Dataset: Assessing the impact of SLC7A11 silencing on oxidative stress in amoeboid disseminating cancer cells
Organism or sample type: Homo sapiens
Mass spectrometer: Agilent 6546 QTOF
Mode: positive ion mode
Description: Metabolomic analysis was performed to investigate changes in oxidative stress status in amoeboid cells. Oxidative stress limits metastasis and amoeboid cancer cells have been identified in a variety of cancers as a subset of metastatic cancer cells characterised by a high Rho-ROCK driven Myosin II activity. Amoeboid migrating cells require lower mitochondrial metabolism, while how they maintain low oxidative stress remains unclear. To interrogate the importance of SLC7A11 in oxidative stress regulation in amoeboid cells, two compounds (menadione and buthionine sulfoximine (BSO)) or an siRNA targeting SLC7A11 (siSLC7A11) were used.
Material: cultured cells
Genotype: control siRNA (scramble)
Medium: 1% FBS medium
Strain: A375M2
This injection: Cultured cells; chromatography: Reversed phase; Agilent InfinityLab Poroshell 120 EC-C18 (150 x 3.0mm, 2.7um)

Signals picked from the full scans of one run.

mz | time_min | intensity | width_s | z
198.918 | 0.63 | 1.3e4 | 123 | -
466.327 | 0.63 | 8.9e3 | 16 | 1
1140.667 | 0.63 | 5.8e3 | 20 | -
924.775 | 0.63 | 5.8e3 | 6 | -
772.786 | 0.65 | 5.2e3 | 13 | -
124.086 | 0.67 | 1.9e4 | 28 | -
358.881 | 0.67 | 1.8e4 | 42 | -
531.405 | 0.67 | 1.5e4 | 16 | 1
752.775 | 0.67 | 9.8e3 | 19 | -
940.734 | 0.67 | 7.9e3 | 7 | -
377.895 | 0.67 | 5.5e3 | 36 | -
766.765 | 0.68 | 2.4e4 | 37 | -
1118.689 | 0.68 | 1.1e4 | 35 | -
1124.699 | 0.68 | 5.2e3 | 38 | -
126.054 | 0.70 | 1.6e4 | 47 | -
394.872 | 0.70 | 8.1e3 | 53 | -
1102.721 | 0.72 | 1.1e4 | 31 | -
198.961 | 0.72 | 9.9e3 | 9 | -
252.143 | 0.72 | 8.3e3 | 57 | -
490.840 | 0.72 | 7.7e3 | 34 | -
1294.651 | 0.72 | 6.5e3 | 32 | -
928.738 | 0.72 | 5.8e3 | 20 | -
405.858 | 0.72 | 5.3e3 | 13 | -
596.822 | 0.73 | 5.5e3 | 13 | -
728.817 | 0.75 | 2.3e4 | 28 | -
1080.743 | 0.75 | 1.5e4 | 25 | -
375.904 | 0.75 | 8.6e3 | 62 | -
581.808 | 0.77 | 2.2e4 | 33 | 1
750.797 | 0.77 | 1.6e4 | 41 | -
904.781 | 0.77 | 1.6e4 | 28 | -
926.760 | 0.77 | 1.4e4 | 28 | -
942.728 | 0.77 | 1.3e4 | 36 | -
946.773 | 0.77 | 6.0e3 | 13 | -
942.752 | 0.77 | 5.4e3 | 14 | -
948.750 | 0.77 | 5.2e3 | 14 | -
742.806 | 0.78 | 1.9e4 | 41 | -
918.769 | 0.78 | 1.1e4 | 32 | -
553.858 | 0.78 | 5.5e3 | 21 | -
1094.743 | 0.78 | 5.5e3 | 16 | -
1316.634 | 0.78 | 5.4e3 | 41 | -
